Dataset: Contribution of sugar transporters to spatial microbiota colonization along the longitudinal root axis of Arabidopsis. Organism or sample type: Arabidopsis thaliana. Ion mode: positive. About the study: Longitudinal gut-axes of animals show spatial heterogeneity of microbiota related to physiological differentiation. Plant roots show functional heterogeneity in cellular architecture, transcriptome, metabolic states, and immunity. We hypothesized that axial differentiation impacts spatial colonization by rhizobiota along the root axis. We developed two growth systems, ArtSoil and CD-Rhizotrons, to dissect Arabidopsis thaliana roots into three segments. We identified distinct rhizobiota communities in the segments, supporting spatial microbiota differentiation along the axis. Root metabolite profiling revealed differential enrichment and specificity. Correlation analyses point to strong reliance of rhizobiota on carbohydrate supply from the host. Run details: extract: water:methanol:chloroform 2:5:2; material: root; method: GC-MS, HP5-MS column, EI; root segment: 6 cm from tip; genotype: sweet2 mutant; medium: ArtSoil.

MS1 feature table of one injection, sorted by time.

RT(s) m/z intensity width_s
898 390.1 2.2e3 3
898 315.1 1.2e3 3
898 299.2 2.4e3 2
900 244.0 4.0e3 2
901 205.1 4.8e3 3
901 206.0 1.4e3 2
901 319.1 2.3e3 2
902 204.1 3.2e3 2
904 374.1 9.4e3 2
904 160.0 1.3e3 3
905 229.0 1.2e3 2
905 333.1 4.2e3 3
905 319.1 2.2e3 2
905 334.1 1.8e3 2
905 259.0 1.2e3 3
905 359.0 1.2e3 2
906 332.1 8.8e3 2
906 205.0 3.9e3 3
906 206.0 1.2e3 3
907 341.0 2.2e3 2
907 503.1 2.2e3 2
908 281.0 7.1e3 3
908 221.1 4.6e3 3
908 355.0 2.9e3 2
908 356.0 1.3e3 2
908 266.9 1.3e3 3
908 222.0 1.3e3 2
908 430.0 1.2e3 2
908 504.1 1.2e3 2
908 415.0 1.3e3 2
908 326.9 1.2e3 3
908 429.1 2.3e3 2
910 218.0 1.9e3 3
910 219.0 1.2e3 3
910 361.1 1.6e3 3
910 169.0 1.1e3 2
910 217.1 6.7e3 3
914 229.0 1.2e3 2
917 246.0 1.4e3 2
919 292.1 1.6e3 2
